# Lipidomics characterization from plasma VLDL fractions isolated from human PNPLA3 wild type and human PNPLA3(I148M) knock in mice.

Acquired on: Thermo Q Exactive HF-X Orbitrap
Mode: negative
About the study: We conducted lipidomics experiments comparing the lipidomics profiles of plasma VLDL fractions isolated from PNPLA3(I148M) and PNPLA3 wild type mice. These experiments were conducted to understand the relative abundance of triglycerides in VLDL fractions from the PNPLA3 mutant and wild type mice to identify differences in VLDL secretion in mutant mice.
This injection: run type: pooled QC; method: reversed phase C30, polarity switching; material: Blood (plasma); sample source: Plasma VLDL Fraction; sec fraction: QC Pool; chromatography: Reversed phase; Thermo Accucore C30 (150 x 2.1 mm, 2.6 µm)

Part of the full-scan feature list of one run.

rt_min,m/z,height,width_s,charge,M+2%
4.24,249.006,2.8e5,19,-,-
4.25,401.088,1.0e5,16,-,-
4.28,1466.970,9.6e4,43,-,-
4.31,338.271,3.0e5,6,1,-
4.34,249.002,2.9e5,16,-,-
4.35,248.940,2.7e5,13,-,-
4.35,248.950,2.4e5,46,-,-
4.40,245.989,1.0e5,174,-,-
4.43,357.063,2.1e5,7,-,-
4.44,249.041,3.1e5,4,-,-
4.47,250.160,8.9e4,52,-,-
4.58,326.270,1.5e5,9,-,-
4.59,248.731,2.8e5,14,-,-
4.59,248.944,2.5e5,15,-,-
4.59,249.213,1.5e5,33,-,-
4.67,694.431,8.9e4,20,-,-
4.68,466.945,1.0e5,46,-,-
4.73,249.002,2.7e5,12,-,-
4.77,248.954,3.7e5,8,-,-
4.77,224.893,1.4e5,19,-,-
4.79,1766.950,9.7e4,14,-,-
4.84,356.914,8.4e4,9,-,-
4.86,561.879,1.2e5,21,-,-
4.87,371.119,9.5e4,9,-,-
4.87,359.903,8.7e4,22,-,-
4.89,248.933,8.9e4,7,-,-
4.90,224.895,1.6e5,9,-,-
4.92,249.220,1.4e5,48,-,-
4.92,316.096,9.2e4,26,-,-
4.96,636.351,1.3e5,11,-,-
4.96,249.964,8.4e4,5,-,-
4.98,249.023,1.3e5,101,-,-
4.98,1733.943,9.4e4,25,-,-
4.99,634.881,1.1e5,42,-,-
4.99,838.947,1.0e5,5,-,-
4.99,248.830,9.6e4,33,-,-
4.99,556.872,9.0e4,52,-,-
5.01,248.945,3.1e5,14,-,-
5.01,652.829,1.9e5,24,-,-
5.01,594.379,1.3e5,13,-,-
